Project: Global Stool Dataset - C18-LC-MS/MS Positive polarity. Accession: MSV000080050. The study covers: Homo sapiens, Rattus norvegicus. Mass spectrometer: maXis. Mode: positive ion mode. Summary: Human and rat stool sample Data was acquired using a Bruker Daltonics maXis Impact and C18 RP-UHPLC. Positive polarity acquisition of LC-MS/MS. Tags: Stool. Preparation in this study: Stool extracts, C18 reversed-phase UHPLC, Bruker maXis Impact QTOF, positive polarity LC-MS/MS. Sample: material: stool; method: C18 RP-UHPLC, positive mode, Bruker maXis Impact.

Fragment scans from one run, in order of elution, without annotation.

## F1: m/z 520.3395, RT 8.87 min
mz,intensity
98.9839,18
104.1085,39
105.0669,18
107.0844,32
109.1036,19
121.1024,29
134.1016,21
137.0526,22
145.1027,21
147.1192,21
149.1314,20
161.0948,18
184.0737,100
191.1046,27
199.1132,17
203.0849,19
249.1679,20
289.2080,19
295.1548,20
297.1650,23
518.3885,19
520.3329,76

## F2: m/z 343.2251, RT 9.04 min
mz,intensity
95.0875,13
99.0690,15
109.0671,12
137.1014,12
145.0969,22
183.1691,16
187.1451,16
231.1066,13
231.1439,12
232.1726,13
247.0838,13
251.1040,13
257.0640,13
257.1658,13
279.1591,12
293.2243,13
301.1433,12
305.3629,13
313.1562,13
327.2893,14
340.2019,12
343.2230,100

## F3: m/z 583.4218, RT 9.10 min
mz,intensity
103.0534,15
146.0597,45
154.1651,13
167.1031,15
168.0978,13
190.0504,13
191.1088,12
208.0515,12
266.0909,13
277.2107,13
293.1845,29
294.1797,15
307.1475,12
311.1885,100
329.1985,95
330.2072,21
343.2270,20
347.2120,67
361.2510,13
441.6945,16
565.2689,14
583.4208,23

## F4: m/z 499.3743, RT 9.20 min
mz,intensity
133.1159,8
135.1192,13
145.1022,9
147.1188,7
153.0951,7
165.0916,10
193.1174,7
194.1104,8
223.1496,7
251.1420,7
265.1742,7
267.1329,6
287.1770,8
291.2265,7
315.2675,8
385.3024,10
413.2982,7
415.3182,14
469.3699,16
470.3669,10
497.3523,16
499.3745,100

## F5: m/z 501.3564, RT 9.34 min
mz,intensity
95.0837,7
116.0746,6
123.0817,6
199.1479,10
201.1239,7
207.1410,8
210.0585,6
219.1109,6
220.1065,8
235.1352,10
289.2117,10
293.1974,7
325.2251,7
337.2754,8
337.3046,9
415.1765,9
441.3326,9
469.3635,11
485.3242,6
499.3788,49
499.4461,8
501.3563,100

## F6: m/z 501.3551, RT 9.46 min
mz,intensity
70.9128,4
133.0968,4
147.1188,4
151.0757,5
157.1027,4
177.1583,4
233.0702,4
255.1833,5
279.2227,5
287.0221,4
293.2107,5
317.2542,5
327.1664,5
375.3038,4
390.3506,4
441.2898,5
469.3714,10
481.3492,6
485.3257,4
499.2967,5
499.3766,55
501.3571,100

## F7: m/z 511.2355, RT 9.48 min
mz,intensity
122.9341,6
131.8508,5
149.1295,13
154.0654,5
161.1302,10
171.1220,6
177.1636,9
189.1657,8
202.1570,6
215.0984,6
225.1783,6
233.2281,8
327.1839,8
343.1541,7
345.1942,6
452.2209,11
453.2234,6
464.0580,6
493.3225,6
509.3221,10
509.3761,6
511.2353,100

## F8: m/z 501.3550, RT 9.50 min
mz,intensity
95.0876,6
108.0896,6
145.1076,9
149.0987,6
151.0578,6
159.1122,8
169.0980,7
189.1568,10
248.1145,6
261.1443,8
277.1761,8
415.3385,6
416.4128,6
469.3502,9
469.3811,8
470.3621,7
481.3301,6
483.3206,9
498.3536,6
499.2863,6
499.3736,53
501.3571,100

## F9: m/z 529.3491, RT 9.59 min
mz,intensity
62.0506,20
107.0885,20
142.9352,30
145.0981,19
157.0982,27
161.1337,22
175.1467,18
181.1049,19
187.1562,18
215.1917,23
247.1635,18
249.1786,20
297.2299,19
307.2015,22
315.2160,20
345.1145,18
484.2180,24
511.3316,19
512.3284,20
526.2918,20
527.3346,23
529.3438,100

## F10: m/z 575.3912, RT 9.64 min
mz,intensity
123.0596,15
148.0894,15
175.1077,16
178.1171,14
180.0955,20
188.0762,14
221.1592,21
281.1728,17
287.1609,21
317.1949,22
321.2375,38
323.1847,14
351.2162,26
353.2372,22
355.2555,14
541.3842,18
556.3760,17
557.3840,16
558.3876,16
560.3891,21
573.3687,45
575.3873,100

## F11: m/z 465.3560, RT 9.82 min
mz,intensity
98.9852,20
105.0704,19
107.0883,19
119.0845,23
133.1002,37
147.1146,22
151.1475,18
155.0110,100
163.1528,25
191.1076,25
223.1693,22
227.1422,22
245.2257,18
249.1854,20
291.2305,22
292.2333,28
304.1277,19
312.1740,18
315.2357,20
324.2650,20
387.2892,19
445.3272,21

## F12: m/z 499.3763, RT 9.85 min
mz,intensity
140.0663,5
149.1000,4
159.1153,6
177.1275,4
253.1495,3
277.1246,3
291.1371,7
319.2567,4
381.2054,3
397.2446,4
415.2450,5
433.2552,6
451.2725,6
467.3560,5
469.3623,23
469.4437,4
470.3679,8
471.3705,5
484.3254,3
497.2710,3
497.3618,11
499.3766,100

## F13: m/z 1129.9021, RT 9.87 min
mz,intensity
135.1169,2
149.1326,3
163.1482,2
169.1219,2
177.1636,2
191.1792,1
195.1378,3
205.1943,1
209.1536,2
223.1691,2
237.1843,2
245.2261,2
249.1844,3
263.1994,3
277.2161,2
323.2730,4
341.2839,12
342.2870,3
359.2963,100
360.2984,22
361.3015,3
753.6050,1

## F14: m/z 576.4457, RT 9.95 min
mz,intensity
123.1150,3
149.0235,12
149.1324,4
161.1312,3
163.1480,5
177.1637,5
181.1210,4
191.1784,3
203.1788,4
205.0879,3
205.1959,3
209.1511,3
249.1853,3
263.1998,5
301.1411,100
302.1428,9
323.2737,6
341.2828,5
359.2925,10
381.2759,4
399.2876,13
573.3808,4

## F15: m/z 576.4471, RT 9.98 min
mz,intensity
135.1199,9
149.0233,16
149.1308,10
177.1655,9
191.1763,5
195.1373,6
205.0888,4
205.1515,5
205.1911,5
209.1541,6
217.1939,5
279.1533,6
281.2421,4
301.1407,100
302.1454,13
323.2741,7
325.2028,5
326.2082,4
359.2981,26
399.2897,15
400.2888,8
573.3760,6

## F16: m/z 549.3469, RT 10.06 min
mz,intensity
91.0520,2
138.0622,2
176.1201,2
180.1023,12
181.1038,3
195.1310,3
202.1684,3
203.1786,3
225.0800,2
225.1575,3
229.1702,6
251.1957,3
257.1642,100
258.1675,25
259.1720,5
281.1806,3
295.1627,4
297.1692,5
337.2189,2
533.2859,3
546.3622,3
547.3642,6

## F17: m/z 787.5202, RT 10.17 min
mz,intensity
134.0396,11
187.1488,11
217.1557,11
343.4069,11
357.2874,14
397.2741,11
411.2662,15
413.2415,34
415.2821,40
428.6830,11
431.2538,37
449.2589,57
450.2615,29
452.3106,12
461.2661,12
493.3127,15
518.1990,12
587.3218,11
609.3570,13
784.5464,16
785.4630,27
787.5222,100

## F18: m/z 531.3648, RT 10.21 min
mz,intensity
107.0544,13
124.1201,12
135.1139,23
137.0683,12
185.0995,23
189.1680,12
219.1104,12
223.1783,19
241.2086,15
261.1494,14
263.1684,18
308.2593,14
311.3136,12
365.3309,12
402.2004,14
461.1981,13
491.2802,20
513.2681,16
513.3638,23
514.3671,13
529.3486,64
531.3588,100

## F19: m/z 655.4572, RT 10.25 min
mz,intensity
213.0407,2
215.0559,3
271.0825,3
299.1151,3
300.1154,3
335.1713,10
336.1821,5
337.1824,72
338.1846,17
339.1827,7
351.1548,2
353.1935,9
354.1913,4
355.1924,100
355.2786,2
356.1944,21
356.2806,3
357.1993,8
358.1986,3
373.2020,5
653.3771,3
655.4591,9

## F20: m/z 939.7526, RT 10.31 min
mz,intensity
321.2130,2
339.2206,22
340.2227,4
341.2282,1
345.2461,1
357.2325,46
358.2350,8
359.2280,1
375.2409,16
375.3063,1
376.2418,5
639.4883,100
640.4925,41
641.4947,8
642.4906,2
643.4796,2

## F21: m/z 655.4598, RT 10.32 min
mz,intensity
103.0386,2
185.0053,2
189.0076,2
215.0625,3
271.0870,6
299.1138,4
323.2582,2
335.1725,15
336.1829,4
337.1820,73
338.1837,13
339.1835,9
353.1943,4
354.1916,4
355.1930,100
355.2772,2
356.1976,25
357.1972,4
373.2036,6
375.2003,2
637.4498,2
655.4572,7

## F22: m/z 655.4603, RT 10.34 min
mz,intensity
103.0369,6
181.0455,2
189.0054,3
271.0813,4
299.1141,4
335.1743,9
336.1701,4
337.1824,73
338.1859,19
339.1842,11
353.1909,13
354.0858,3
354.1930,7
355.1928,100
355.2498,4
356.1946,24
357.1970,9
371.1814,3
373.2026,9
637.4379,4
639.4316,3
655.4604,8

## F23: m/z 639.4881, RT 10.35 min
mz,intensity
103.0352,5
133.0866,5
155.0760,4
192.0957,5
286.7894,4
321.2072,19
324.2612,5
338.0499,4
338.2428,5
339.2216,100
339.2913,5
340.2215,9
341.2188,10
343.2171,4
357.2307,81
358.2321,19
359.2323,4
361.2091,4
375.2416,27
376.2483,6
637.4452,5
639.4881,16

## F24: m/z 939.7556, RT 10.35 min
mz,intensity
321.2082,2
339.2216,19
340.2258,5
341.2082,2
355.2098,1
357.2318,31
358.2342,8
359.2386,1
361.2198,1
375.2412,16
376.2433,4
457.3717,2
504.3404,1
638.4572,1
639.4872,100
639.6423,1
640.4901,42
640.5922,2
640.7059,1
641.4935,8
642.4970,2
644.4755,1

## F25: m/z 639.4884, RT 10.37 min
mz,intensity
194.1212,5
230.2140,5
279.2321,5
293.2549,6
321.2114,17
321.2457,5
322.2134,8
336.1407,5
336.2463,5
337.1810,5
339.2195,100
340.2224,17
341.2137,5
341.2340,6
343.2138,6
350.1580,5
357.2298,89
358.2322,22
374.2335,4
375.2418,37
376.2450,11
639.4865,13

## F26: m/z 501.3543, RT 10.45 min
mz,intensity
109.1024,5
141.0772,5
148.1184,4
187.1097,5
189.0069,4
201.1660,5
205.1665,5
211.1488,5
230.1387,4
237.1327,5
237.9752,5
279.1558,10
303.0954,5
307.2136,5
321.2366,5
333.2969,5
413.3474,4
418.6585,5
467.3347,5
485.3423,5
499.3794,13
501.3559,100

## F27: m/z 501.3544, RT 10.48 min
mz,intensity
107.0861,5
162.1189,6
179.0682,6
199.1441,9
213.1727,5
221.1723,7
228.1348,6
251.1482,5
252.1364,6
258.1391,7
277.1800,5
279.1432,9
311.2755,6
314.2213,6
398.4070,6
439.7625,6
464.3232,6
464.4045,6
476.3677,6
498.3362,5
499.3816,8
501.3549,100

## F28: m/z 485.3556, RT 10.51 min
mz,intensity
95.0895,10
101.0613,12
107.0937,12
126.9958,10
127.1594,9
131.0918,19
163.1440,13
166.0871,10
173.0967,13
181.8774,10
195.1308,14
208.1441,10
219.1019,11
227.1781,9
228.9161,11
317.2410,10
373.6840,11
395.2660,20
413.2910,11
466.2911,11
483.3024,17
485.3516,100

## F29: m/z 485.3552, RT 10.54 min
mz,intensity
126.0880,16
147.1235,16
162.1114,16
191.1336,15
199.0010,15
203.1104,15
205.2021,15
257.0693,16
321.1470,14
327.1551,18
327.2175,14
329.1653,23
349.2364,19
351.1707,17
367.1689,15
395.2584,25
429.3413,17
448.2230,15
482.3596,14
483.3142,25
483.3811,16
485.3566,100

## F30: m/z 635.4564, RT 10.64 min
mz,intensity
135.1165,6
166.0880,5
202.0807,6
246.1272,4
321.2389,11
335.1279,8
335.2086,5
336.1376,5
337.1069,4
337.1277,7
337.2071,49
338.2097,14
339.1508,4
339.1937,7
355.2153,100
356.2229,30
371.1788,4
373.2283,34
374.2291,14
375.2529,4
587.3510,4
635.4558,21

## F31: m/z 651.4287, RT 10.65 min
mz,intensity
185.0071,3
215.0548,4
271.0835,5
289.0879,3
299.1229,3
321.2409,9
322.2440,3
350.2645,5
351.1653,6
351.2685,3
353.1775,35
354.1803,10
355.1794,5
369.1892,10
370.1906,9
371.1877,100
372.1888,32
373.1889,17
374.1877,3
375.1890,3
391.1961,4
651.4274,11

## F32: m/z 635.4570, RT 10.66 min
mz,intensity
321.2408,21
321.2886,7
335.1276,9
335.1923,5
335.2531,6
336.1288,4
337.2067,43
338.2138,9
339.2011,4
355.2152,100
356.2190,36
357.2099,6
359.2064,4
373.2262,53
373.2905,6
374.2300,8
375.2396,4
466.3901,5
558.3086,4
633.3886,5
633.4286,6
635.4603,30

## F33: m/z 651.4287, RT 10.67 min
mz,intensity
215.0583,4
237.2278,3
271.0810,4
289.0933,3
298.1282,3
304.2576,5
321.2355,10
322.2474,4
350.2685,8
351.1605,5
351.2734,4
353.1778,27
354.1776,6
355.1776,6
357.1712,3
369.1905,12
370.1963,6
371.1877,100
372.1909,24
373.1906,21
649.4463,4
651.4288,14

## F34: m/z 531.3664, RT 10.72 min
mz,intensity
131.0849,10
146.0694,9
149.0271,10
149.1315,14
161.1319,21
169.1018,11
173.0942,16
181.1250,10
273.1150,13
283.1723,9
309.2093,12
311.1599,11
321.2383,32
339.2159,11
355.2209,9
399.7414,9
407.2679,11
429.2202,9
513.3641,10
528.3254,14
529.3521,10
531.3663,100

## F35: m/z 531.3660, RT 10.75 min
mz,intensity
161.1571,11
197.0800,12
201.1604,12
204.0038,11
234.0695,13
237.1074,18
276.1187,11
290.1894,15
300.0303,11
309.1977,14
321.2451,13
351.2676,18
355.2195,23
358.4005,13
364.1471,12
369.2439,12
391.7260,12
397.3286,13
458.5500,14
512.7333,15
529.3537,34
531.3683,100

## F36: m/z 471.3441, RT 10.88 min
mz,intensity
145.0956,6
161.0864,7
179.0071,7
179.1069,7
185.1356,6
211.1489,8
222.1163,6
231.1378,7
241.1504,8
252.0341,7
290.0709,7
299.2595,7
301.1503,6
321.2761,10
337.2059,9
339.9454,7
409.3166,9
413.1941,10
441.6862,7
452.3447,7
469.3403,100
471.3445,51

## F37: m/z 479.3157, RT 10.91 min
mz,intensity
101.0593,25
148.0725,15
149.0982,18
151.1125,14
165.0878,27
185.1275,31
195.1500,15
203.1443,15
206.9442,16
217.1525,19
229.0724,21
295.1951,21
302.1998,18
356.2211,17
357.2745,18
358.2821,26
377.3597,16
425.3594,15
434.3187,18
436.4011,22
464.3864,21
479.3135,100

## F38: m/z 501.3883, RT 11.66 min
mz,intensity
95.0837,46
105.0714,53
129.0696,42
133.1045,42
149.0999,46
154.0653,38
161.1319,44
163.1466,58
186.0970,42
195.1142,45
196.0705,42
207.1388,39
208.0954,40
221.1044,38
251.1955,77
289.2218,42
360.2355,41
372.2369,40
388.2482,49
395.6702,42
402.0457,39
499.3687,100

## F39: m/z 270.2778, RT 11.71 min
mz,intensity
102.0911,12
106.0717,12
107.0836,27
121.0959,13
131.0872,16
133.1032,14
145.1040,31
158.9742,14
161.1470,12
163.1092,14
163.1466,12
170.1043,15
175.1111,12
175.1491,12
187.9400,12
201.1294,12
209.0887,13
217.1585,21
228.1169,13
244.1415,12
257.1883,25
270.2768,100

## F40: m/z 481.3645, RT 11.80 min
mz,intensity
106.0841,7
128.1049,6
140.0678,15
187.0148,7
193.1562,6
253.0041,7
269.2750,6
303.2169,6
319.6570,8
334.0961,7
363.8250,6
383.3223,8
384.7586,8
400.0555,6
425.9750,7
437.0866,7
451.3499,20
452.3558,7
453.3596,9
465.3701,12
479.3209,13
481.3650,100

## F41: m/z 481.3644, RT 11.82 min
mz,intensity
121.1027,12
141.0751,10
148.0896,10
172.8773,10
209.9809,9
227.1453,9
231.0506,9
245.2299,10
255.2063,9
261.2207,9
286.1203,10
337.2099,9
341.2359,10
351.0183,10
351.1762,9
355.2767,11
412.0880,11
442.3218,10
451.3539,21
453.3642,12
479.1070,9
481.3655,100

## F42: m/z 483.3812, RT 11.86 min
mz,intensity
108.0833,7
121.0984,7
140.0744,7
200.0119,8
211.1030,7
213.0364,9
230.8300,9
258.0434,8
261.1423,7
299.1806,7
319.1951,7
326.1650,7
330.2523,7
337.2645,8
392.3127,7
451.3540,10
453.3768,49
454.3648,11
464.2720,7
464.3016,7
481.3611,38
483.3818,100

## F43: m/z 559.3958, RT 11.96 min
mz,intensity
111.0482,8
151.1530,7
179.1853,8
195.1308,7
207.1673,7
250.0575,7
255.1997,8
270.0778,8
273.1901,8
279.2256,11
332.1114,7
359.9865,7
377.0886,7
380.2449,7
399.1731,7
426.3604,7
455.3973,7
487.1834,7
523.3379,7
539.7670,7
557.4870,8
559.3992,100

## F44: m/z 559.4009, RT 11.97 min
mz,intensity
95.0836,13
133.0976,13
155.1131,12
209.1260,12
209.8884,12
222.1103,13
243.0617,12
245.1300,18
264.2587,13
273.1243,15
294.9628,13
296.1229,13
299.1508,12
301.1467,14
311.2438,13
325.1997,13
416.3434,15
464.7556,12
474.8026,12
541.4028,14
557.4193,22
559.3941,100

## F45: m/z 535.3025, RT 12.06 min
mz,intensity
97.0631,12
131.0858,21
149.1385,12
151.1093,13
170.0165,13
170.0839,12
177.0839,12
178.1727,12
199.1435,13
214.1283,13
227.1748,18
242.1574,13
283.1766,11
285.2449,13
299.2832,12
311.2104,17
342.1917,12
387.2065,12
427.3743,12
533.3654,17
533.6830,14
535.3055,100

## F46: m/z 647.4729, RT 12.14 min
mz,intensity
121.1049,15
135.1163,16
194.0797,15
210.0468,14
217.9852,15
221.1515,14
231.9697,14
251.0409,14
271.1600,15
301.1605,17
328.2194,16
335.1356,21
340.2788,14
341.8904,15
349.1582,22
350.1023,14
375.2301,17
389.1218,14
421.2206,17
431.1387,15
573.4484,14
647.4673,100

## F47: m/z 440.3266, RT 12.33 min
mz,intensity
109.1003,7
132.9919,10
133.0195,7
153.0011,8
158.0320,30
160.0488,10
160.9954,12
165.0919,8
167.9958,12
172.9762,7
180.9749,9
187.0087,11
191.1773,8
229.0524,8
294.3075,7
302.1788,8
305.2809,22
305.3051,9
327.1920,7
333.1616,10
353.0951,7
440.3235,100

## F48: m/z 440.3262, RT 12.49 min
mz,intensity
55.9141,12
123.0244,11
137.0527,11
140.0709,19
151.0049,12
158.0339,19
160.0513,21
161.0562,11
169.1083,11
173.0105,11
176.0514,12
177.0936,11
205.0244,13
231.8064,11
251.0569,12
255.1109,12
264.1685,11
350.2068,12
365.1379,11
380.8887,11
437.2348,11
440.3270,100

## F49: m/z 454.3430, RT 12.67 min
mz,intensity
130.0311,10
140.0698,10
143.0152,11
159.1222,10
172.0480,24
172.0783,11
173.0560,8
176.0013,9
207.1789,10
215.1741,9
219.1991,8
262.0952,9
272.9701,9
291.9189,8
305.2311,9
305.2835,18
327.2284,10
340.2241,9
352.6960,10
411.1965,8
436.3345,9
454.3409,100

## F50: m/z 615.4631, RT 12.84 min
mz,intensity
105.9818,12
108.0918,12
122.0981,10
123.0399,14
134.0880,11
178.1678,11
193.1756,11
223.0478,12
233.1280,16
240.8637,13
270.0814,11
273.1642,12
313.1444,16
327.0669,18
327.2251,16
337.2357,34
348.2939,11
393.4121,14
438.2886,15
459.2363,11
613.4595,17
615.4576,100

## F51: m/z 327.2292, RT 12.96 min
mz,intensity
104.0811,11
138.1089,15
143.9582,11
153.1293,13
155.0874,11
165.1108,31
200.1103,12
210.8862,21
211.8920,12
212.8848,18
220.1243,14
220.8698,13
228.9020,11
230.2083,12
237.8896,12
238.8808,11
274.1603,11
288.2762,11
289.1002,12
325.2076,25
325.3327,11
327.2271,100

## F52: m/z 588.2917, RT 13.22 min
mz,intensity
229.1307,1
259.1088,1
259.1459,2
273.1221,2
273.1561,2
274.1271,1
288.1461,26
289.1483,5
290.1544,1
299.1383,5
300.1416,1
301.1535,100
302.1570,21
303.1608,2
464.2155,2
465.2185,1
515.2618,2
588.2885,5

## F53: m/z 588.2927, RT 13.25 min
mz,intensity
229.1311,1
273.1222,3
273.1572,2
288.1457,27
289.1481,4
299.1372,3
301.1538,100
302.1565,19
303.1592,2
464.2169,1
515.2645,1
588.2924,4

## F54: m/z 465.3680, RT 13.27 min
mz,intensity
117.0848,67
120.9250,52
154.9985,54
173.0008,51
174.9997,100
189.0096,49
229.1194,54
239.1530,56
247.0308,69
277.1288,56
280.2414,57
290.7671,50
311.1826,51
339.1780,86
339.2769,61
340.0902,49
343.1985,62
359.2158,49
373.3362,61
377.2171,58
401.8441,51
463.1755,54

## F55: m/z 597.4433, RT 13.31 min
mz,intensity
121.0978,15
139.1144,15
152.0676,13
160.0479,15
165.0928,14
166.0888,15
193.1274,14
219.1288,15
235.1225,14
247.1279,45
248.1364,14
273.1624,13
289.2608,15
296.1986,14
316.2455,17
318.2178,17
318.2299,19
448.3891,15
470.2610,17
594.4854,13
595.4285,24
597.4487,100

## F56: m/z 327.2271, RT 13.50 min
mz,intensity
91.0541,9
111.0765,8
130.9290,7
134.0682,10
135.1221,7
137.0979,9
149.0791,9
174.0851,8
190.8571,8
202.8622,7
207.1140,7
210.8813,10
222.8567,8
230.8821,9
232.8707,9
238.8749,8
243.8921,8
284.2995,10
285.2896,17
303.2935,7
325.2078,11
327.2275,100

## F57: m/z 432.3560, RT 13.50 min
mz,intensity
105.9500,13
134.0774,14
147.0780,17
150.0696,15
151.0721,54
152.0768,22
164.0821,24
189.0904,40
191.1045,100
192.1076,36
199.0525,15
203.1069,13
205.1195,18
217.0562,16
218.1418,13
219.1352,14
231.1404,19
289.9463,14
346.1642,16
416.1499,21
430.4337,14
432.3517,16

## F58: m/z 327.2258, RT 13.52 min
mz,intensity
131.1042,6
139.1490,7
142.9830,6
153.0786,6
166.1010,6
171.1133,7
192.8643,7
209.1212,6
231.1268,6
232.8728,12
233.2288,7
233.8961,10
240.8642,6
243.1920,7
251.9086,6
256.1859,6
256.2577,10
279.8944,6
285.2304,7
285.2668,7
325.2092,19
327.2272,100

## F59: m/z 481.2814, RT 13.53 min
mz,intensity
80.0309,17
117.0672,11
145.1014,11
145.9959,12
150.9928,12
175.9627,13
177.1142,11
209.0896,11
213.1127,12
229.0373,11
292.1064,13
303.1688,13
322.2392,12
341.1234,14
341.7956,15
343.0168,16
345.1664,11
361.2288,11
372.1107,11
433.3087,12
434.3893,11
481.2769,100

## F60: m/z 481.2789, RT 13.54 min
mz,intensity
87.0402,9
136.1266,10
166.1879,7
168.1060,8
191.1811,8
202.9101,9
231.0963,8
242.2820,8
303.1927,10
317.1954,8
321.2761,8
327.2824,9
336.9911,8
343.2099,11
437.2565,16
437.3587,8
449.7515,9
453.8414,11
455.7702,8
475.0794,12
479.1521,8
481.2773,100
